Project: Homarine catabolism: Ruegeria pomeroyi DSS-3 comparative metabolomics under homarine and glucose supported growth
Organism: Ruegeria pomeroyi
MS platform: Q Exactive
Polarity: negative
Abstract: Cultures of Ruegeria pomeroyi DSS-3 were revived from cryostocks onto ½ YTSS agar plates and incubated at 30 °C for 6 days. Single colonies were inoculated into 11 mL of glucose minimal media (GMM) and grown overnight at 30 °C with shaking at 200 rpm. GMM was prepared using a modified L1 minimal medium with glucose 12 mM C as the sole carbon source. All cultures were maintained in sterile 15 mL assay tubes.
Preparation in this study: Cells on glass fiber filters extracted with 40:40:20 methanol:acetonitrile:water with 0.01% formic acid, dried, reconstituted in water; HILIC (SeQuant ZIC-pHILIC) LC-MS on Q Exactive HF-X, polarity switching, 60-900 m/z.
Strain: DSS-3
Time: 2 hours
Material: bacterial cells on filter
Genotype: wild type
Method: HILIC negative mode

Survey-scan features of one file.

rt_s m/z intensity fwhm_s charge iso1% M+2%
416 112.9844 1.6e5 83 - - -
416 200.0936 4.6e4 22 - - -
416 202.0728 4.3e4 6 - - -
416 119.0603 4.2e4 9 - - -
417 169.0974 8.4e4 94 - - -
417 162.9591 4.8e4 70 - - -
417 174.9611 3.3e4 12 - - -
418 128.0342 3.3e5 29 - - -
419 216.9213 3.4e4 10 - - -
419 138.0298 3.3e4 17 - - -
421 100.9449 1.6e5 112 - - -
422 122.0347 1.5e5 9 - - -
422 162.0664 1.2e5 4 - - -
422 173.0823 1.2e5 4 - - -
422 144.0557 9.5e4 8 - - -
422 183.0668 4.2e4 14 - - -
422 132.0192 3.6e4 8 - - -
422 110.0429 3.5e4 5 - - -
423 216.0885 5.4e4 14 - - -
423 126.0297 3.3e4 31 - - -
424 61.0168 9.5e4 9 - - -
424 88.9867 3.8e4 5 - - -
425 122.9664 5.2e4 57 - - -
425 156.9956 4.8e4 40 - - -
433 188.9387 5.0e4 11 - - -
433 156.0557 4.0e4 6 - - -
434 134.9720 3.7e4 20 - - -
434 68.9945 3.3e4 16 - - -
435 104.0241 6.2e4 6 - - -
435 216.0885 4.9e4 10 - - -
435 191.0931 3.8e4 11 - - -
435 85.0394 3.7e4 8 - - -
435 85.9983 3.3e4 35 - - -
437 84.9894 4.3e4 32 - - -
437 135.9699 3.6e4 22 - - -
437 256.0859 7.8e4 25 - - -
437 272.0186 3.4e4 17 - - -
438 214.0820 9.7e4 10 - - -
439 95.9827 5.7e4 13 - - -
441 155.0089 1.1e5 18 - - -
441 115.0389 5.9e4 72 - - -
441 61.0168 5.6e4 13 - - -
442 226.8703 3.3e4 24 - - -
443 176.0820 3.7e4 11 - - -
444 302.0005 1.2e5 13 - - -
444 101.0232 4.7e4 169 - - -
445 159.0289 1.6e5 15 - - -
445 115.0326 6.0e4 13 - - -
445 79.9561 5.9e4 16 - - -
445 150.0163 5.7e4 11 - - -
445 129.0012 3.8e4 11 - - -
446 110.0348 3.5e5 9 - - -
446 136.0505 3.5e5 5 - - -
446 171.0668 3.3e5 5 - - -
446 148.0506 3.3e5 5 1 6 -
446 159.0667 3.2e5 4 - - -
446 163.0616 3.2e5 7 - - -
446 118.0399 3.2e5 9 - - -
446 133.0509 3.1e5 5 - - -
446 105.0446 3.0e5 7 - - -
446 150.0663 2.9e5 5 - - -
446 66.0085 2.9e5 4 - - -
446 157.0510 2.9e5 5 - - -
446 122.0348 2.8e5 5 - - -
446 186.0777 2.6e5 5 - - -
446 147.0666 2.5e5 5 - - -
446 198.0778 2.0e5 4 - - -
446 144.0557 1.8e5 5 - - -
446 95.0238 1.8e5 9 - - -
446 108.0555 1.8e5 5 - - -
446 138.0663 1.6e5 7 - - -
446 162.0664 1.5e5 9 - - -
446 175.0617 1.5e5 5 - - -
446 173.0824 1.5e5 11 - - -
446 189.0773 1.5e5 6 - - -
446 177.0773 1.5e5 5 - - -
446 111.0188 1.5e5 25 - - -
446 149.0458 1.4e5 5 - - -
446 108.0191 1.4e5 5 - - -
446 172.0620 1.4e5 6 - - -
446 135.0665 1.4e5 4 - - -
446 134.0713 1.4e5 5 - - -
446 96.0554 1.3e5 5 - - -
446 161.0824 1.2e5 6 - - -
446 90.0085 1.2e5 5 - - -
446 93.0081 1.2e5 7 - - -
446 173.0459 1.1e5 5 - - -
446 121.0396 1.1e5 5 - - -
446 190.0728 1.1e5 7 - - -
446 164.0456 1.1e5 5 - - -
446 116.0242 1.0e5 9 - - -
446 174.0777 9.9e4 5 - - -
446 161.0458 9.4e4 4 - - -
446 162.0776 9.1e4 8 - - -
446 225.0889 8.5e4 14 - - -
446 152.0456 8.4e4 15 - - -
446 165.0772 8.1e4 14 - - -
446 184.0620 7.9e4 13 - - -
446 210.0781 7.7e4 6 - - -
446 146.0350 7.6e4 16 - - -
446 123.0188 6.7e4 17 - - -
446 138.0299 6.6e4 9 - - -
446 139.0503 6.5e4 7 - - -
446 158.0463 6.1e4 9 - - -
446 183.0668 6.1e4 10 - - -
446 185.0823 6.0e4 13 - - -
446 94.0398 5.9e4 6 - - -
446 201.0772 5.7e4 12 - - -
446 158.0714 5.3e4 27 - - -
446 94.0286 4.5e4 38 - - -
446 116.0342 3.7e4 48 - - -
446 71.0125 3.5e4 11 - - -
447 125.0345 1.2e5 12 - - -
447 99.0187 1.2e5 10 - - -
447 95.9829 1.1e5 9 - - -
447 69.0081 1.1e5 5 - - -
447 137.0346 1.0e5 9 - - -
447 67.0289 8.9e4 9 - - -
447 187.0618 7.5e4 12 - - -
447 200.0935 7.3e4 9 - - -
447 135.0302 4.8e4 7 - - -
447 76.0109 4.2e4 17 - - -
447 126.0185 3.3e4 20 - - -
448 128.9928 1.0e5 10 - - -
449 124.9903 1.3e5 20 - - -
449 300.9633 6.9e4 8 - - -
449 108.9863 3.5e4 5 - - -
450 162.0412 2.0e5 13 - - -
450 136.0393 9.5e4 15 - - -
450 378.9404 4.6e4 14 - - -
450 61.0092 4.1e4 9 - - -
450 336.8983 3.8e4 22 - - -
451 100.0028 3.3e4 39 - - -
452 136.0506 2.8e5 5 - - -
452 124.0505 2.4e5 4 - - -
452 135.0665 2.1e5 5 - - -
452 123.0552 1.9e5 11 - - -
452 97.0394 1.3e5 9 - - -
452 146.0714 1.3e5 7 - - -
452 161.0458 1.1e5 3 - - -
452 160.0508 9.8e4 6 - - -
452 119.0239 9.6e4 6 - - -
452 202.0727 9.0e4 6 - - -
452 140.0455 8.3e4 4 - - -
452 150.0299 8.2e4 10 - - -
452 216.0885 7.9e4 5 - - -
452 191.0931 7.8e4 8 - - -
452 127.0501 7.2e4 4 - - -
452 133.0396 7.2e4 15 - - -
452 72.9918 6.9e4 13 - - -
452 98.0347 6.4e4 13 - - -
452 89.0133 6.2e4 25 - - -
452 203.0933 5.5e4 23 - - -
452 112.0392 5.5e4 6 - - -
452 144.0292 5.1e4 14 - - -
452 87.0187 5.0e4 8 - - -
452 174.0665 4.4e4 10 - - -
452 92.0323 4.3e4 7 - - -
452 61.0261 4.1e4 37 - - -
452 112.0504 4.1e4 9 - - -
452 146.0543 3.4e4 20 - - -
453 130.0862 1.1e5 14 - - -
453 123.9009 8.0e4 72 - - -
453 151.0616 3.0e5 15 - - -
453 235.9532 1.1e5 25 - - -
453 178.9961 4.8e4 16 - - -
454 131.0833 2.1e5 13 - - -
454 117.0184 4.3e4 22 - - -
455 61.0140 8.1e4 8 - - -
455 325.0277 5.6e4 12 - - -
455 272.8832 4.5e4 64 - - -
456 61.0164 1.1e5 10 - - -
458 165.0185 1.3e5 37 - - -
458 146.0449 4.8e4 17 - - -
459 61.0005 2.0e5 22 - - -
459 170.9960 7.4e4 32 - - -
459 108.0385 7.4e4 9 - - -
459 200.0936 4.8e4 14 - - -
459 164.0819 4.6e4 5 - - -
459 156.0557 3.7e4 7 - - -
459 85.9983 3.2e4 5 - - -
460 195.9053 5.5e4 28 - - -
461 159.0667 1.8e5 10 - - -
461 66.0085 1.7e5 6 - - -
461 138.0662 1.5e5 8 - - -
461 108.0191 1.1e5 29 - - -
461 173.0824 1.0e5 8 - - -
461 97.0394 9.7e4 11 - - -
461 165.0772 6.7e4 7 - - -
461 76.9868 6.3e4 11 - - -
461 135.0553 5.5e4 28 - - -
461 84.0191 5.0e4 10 - - -
461 135.0300 4.4e4 6 - - -
461 138.0298 4.3e4 7 - - -
461 150.0299 3.8e4 7 - - -
461 191.0567 3.4e4 8 - - -
462 65.0132 3.6e5 7 - - -
462 163.0616 2.0e5 10 - - -
462 111.0552 1.3e5 10 - - -
462 114.0184 1.2e5 22 - - -
462 140.0455 5.0e4 9 - - -
462 127.0502 4.9e4 26 - - -
462 87.0187 4.2e4 11 - - -
462 120.0192 3.7e4 15 - - -
463 173.9567 2.7e5 33 1 17 -
463 194.9392 1.6e5 108 - - -
463 155.9460 9.9e4 25 - - -
463 139.9745 3.9e4 5 - - -
464 160.0619 3.3e4 6 - - -
465 116.9273 3.5e5 52 - - -
465 61.0087 3.7e4 9 - - -
465 164.0344 7.0e4 68 - - -
465 234.9212 5.4e4 23 - - -
465 208.9341 5.3e4 27 - - -
465 188.9387 3.3e4 11 - - -
466 98.9478 3.3e5 7 - - -
466 174.9539 2.0e5 26 - - -
466 96.9836 1.0e5 107 - - -
467 233.9239 7.0e4 29 - - -
467 134.9719 4.7e4 13 - - -
468 313.9310 8.7e4 34 - - -
468 184.0852 8.3e4 12 - - -
468 281.2486 3.8e4 21 - - -
469 131.0352 2.3e5 10 - - -
469 210.0781 6.9e4 13 - - -
469 61.0166 6.3e4 9 - - -
469 156.9431 6.3e4 34 - - -
469 122.0843 6.2e4 13 - - -
470 121.0508 2.7e5 5 - - -
470 133.0508 1.8e5 10 - - -
470 149.0458 1.0e5 19 - - -
470 206.0464 4.9e4 28 - - -
470 187.0973 3.5e4 32 - - -
471 310.9020 1.5e5 29 - - -
471 292.8915 1.0e5 22 - - -
471 188.0924 7.5e4 38 - - -
471 61.0266 3.5e4 7 - - -
471 174.0666 3.3e4 6 - - -
472 214.0813 1.3e5 13 - - -
472 95.9748 7.3e4 60 - - -
472 115.0025 4.4e4 36 - - -
473 61.0361 8.2e4 12 - - -
474 139.0503 3.4e4 17 - - -
475 67.0289 7.9e4 27 - - -
475 160.0620 4.7e4 8 - - -
476 374.1159 3.4e4 6 - - -
477 78.9656 9.2e4 88 - - -
478 410.8362 1.0e5 8 - - -
478 61.0165 8.9e4 19 - - -
478 267.0735 4.5e4 15 - - -
478 334.8558 4.3e4 6 - - -
479 408.8385 8.2e4 8 - - -
480 123.0552 2.4e5 35 - - -
480 150.0662 2.2e5 8 - - -
480 333.8590 1.1e5 8 - - -
480 121.0396 9.3e4 16 - - -
480 331.8607 8.0e4 21 - - -
480 72.0078 6.9e4 26 - - -
480 152.0456 6.6e4 14 - - -
480 76.9868 6.5e4 13 - - -
480 89.0132 4.6e4 14 - - -
481 100.9843 1.2e5 14 - - -
481 138.0186 5.5e4 17 - - -
482 198.0779 1.1e5 8 - - -
482 120.9083 4.5e4 8 - - -
483 92.0241 3.3e5 8 - - -
483 107.0239 1.7e5 7 - - -
483 189.0775 1.2e5 6 - - -
483 133.0395 7.6e4 7 - - -
483 174.0774 6.1e4 10 - - -
483 200.0937 5.3e4 10 - - -
483 140.0454 5.2e4 11 - - -
483 290.0067 5.0e4 7 - - -
484 82.0286 3.2e5 8 - - -
484 110.0348 2.2e5 5 - - -
484 86.0235 2.1e5 23 - - -
484 66.0085 1.3e5 11 - - -
484 99.0187 1.3e5 8 - - -
484 74.0235 9.2e4 35 - - -
484 113.0345 6.5e4 32 - - -
484 226.8646 6.4e4 19 - - -
484 281.2483 4.9e4 8 - - -
484 117.0181 4.5e4 20 - - -
484 61.0005 2.8e5 65 - - -
484 255.8814 1.7e5 42 - - -
484 302.6823 8.7e4 39 - - -
485 176.9039 1.3e5 23 - - -
485 141.0004 7.8e4 53 - - -
485 63.9994 7.5e4 100 - - -
485 292.0045 4.5e4 21 - - -
486 180.8413 3.1e5 21 - - -
486 169.8488 1.1e5 42 - - -
486 307.6774 7.1e4 38 - - -
486 61.0173 6.5e4 8 - - -
486 61.0097 4.6e4 5 - - -
487 304.6802 1.1e5 34 - - -
487 162.8401 7.8e4 22 - - -
487 115.0057 6.6e4 28 - - -
487 167.8507 6.6e4 47 - - -
487 262.7385 5.1e4 10 - - -
488 336.3272 5.6e4 13 - - -
489 184.8221 2.8e5 33 - - -
489 160.8421 1.5e5 22 - - -
489 460.7816 6.4e4 16 - - -
489 115.0389 5.4e4 40 - - -
489 112.0140 5.3e4 26 - - -
489 300.6842 4.9e4 15 - - -
489 462.7787 4.6e4 6 - - -
490 112.9844 1.9e5 103 - - -
490 214.0811 1.3e5 14 - - -
490 146.0237 3.8e4 12 - - -
491 180.8262 3.0e5 32 - - -
491 178.8433 2.9e5 22 - - -
491 216.8976 2.4e5 22 - - -
491 61.0011 2.3e5 12 - - -
491 360.8714 1.5e5 25 - - -
491 158.8441 7.3e4 25 - - -
491 290.0068 6.0e4 27 - - -
491 108.9951 4.7e4 10 - - -
492 224.7624 1.3e5 34 - - -
492 174.9059 1.2e5 28 - - -
492 374.8684 7.9e4 17 - - -
492 119.0240 5.5e4 9 - - -
493 171.1382 6.9e4 24 - - -
493 108.0385 4.7e4 11 - - -
493 190.0727 4.2e4 9 - - -
494 220.8935 1.9e5 24 - - -
494 253.8835 1.7e5 36 - - -
494 354.8773 1.6e5 24 - - -
494 376.8662 9.9e4 16 - - -
495 61.1154 2.0e5 34 - - -
495 222.7643 1.4e5 41 - - -
495 256.8787 1.1e5 42 - - -
495 77.9683 9.6e4 50 - - -
496 67.0289 1.0e5 12 - - -
496 61.0160 8.1e4 14 - - -
496 94.9126 7.3e4 11 - - -
496 72.9918 5.0e4 11 - - -
497 80.0105 6.4e4 36 - - -
497 198.7983 5.6e4 17 - - -
498 305.6791 2.9e5 37 - - -
498 61.0359 1.2e5 32 - - -
498 284.7333 6.5e4 14 - - -
499 299.6850 1.6e5 32 - - -
499 61.9980 1.2e5 49 - - -
499 226.8627 5.6e4 16 - - -
499 164.0457 4.8e4 36 - - -
500 220.7664 7.2e4 36 - - -
501 172.0620 8.0e4 26 - - -
501 90.0085 5.8e4 10 - - -
501 164.0819 4.9e4 8 - - -
501 123.0188 4.2e4 6 - - -
502 82.0398 3.6e5 5 - - -
502 107.0432 2.0e5 7 - - -
502 124.0505 1.4e5 10 - - -
502 175.0617 1.1e5 6 - - -
502 177.0774 1.0e5 10 - - -
502 108.0191 1.0e5 6 - - -
502 173.0824 9.5e4 5 - - -
502 198.0779 8.1e4 11 - - -
502 69.0081 7.7e4 6 - - -
502 473.2826 6.5e4 18 - - -
502 202.0728 6.3e4 30 - - -
502 123.8854 5.2e4 40 - - -
502 160.0507 4.9e4 10 - - -
502 293.1142 3.4e4 7 - - -
503 149.0458 1.1e5 6 - - -
503 144.0557 1.1e5 36 - - -
503 306.6780 8.7e4 38 - - -
503 162.0776 5.7e4 14 - - -
503 117.0909 5.4e4 18 - - -
503 133.0396 4.9e4 7 - - -
504 61.0035 6.7e4 17 - - -
504 372.1182 5.4e4 20 - - -
505 214.0802 1.4e5 126 - - -
505 156.9956 3.9e4 17 - - -
505 336.3271 3.8e4 10 - - -
506 283.6374 3.9e4 46 - - -
507 334.8563 5.3e4 22 - - -
507 274.8661 4.1e4 15 - - -
509 408.8386 1.2e5 15 - - -
509 61.0359 8.9e4 14 - - -
510 292.0045 4.5e4 21 - - -
510 312.8510 4.5e4 17 - - -
511 410.8364 1.2e5 17 - - -
511 171.1381 5.7e4 33 - - -
511 108.9950 3.7e4 17 - - -
512 163.0616 2.4e5 8 - - -
512 118.0399 2.1e5 34 - - -
512 147.0666 1.8e5 6 - - -
512 122.0348 1.7e5 12 - - -
512 108.0555 9.5e4 32 - - -
512 133.0396 7.1e4 26 - - -
512 160.0507 6.3e4 22 - - -
512 116.0243 6.1e4 30 - - -
512 156.0558 4.8e4 7 - - -
512 314.8488 4.7e4 15 - - -
512 94.0286 4.5e4 12 - - -
512 150.0299 4.1e4 7 - - -
512 110.0428 3.9e4 12 - - -
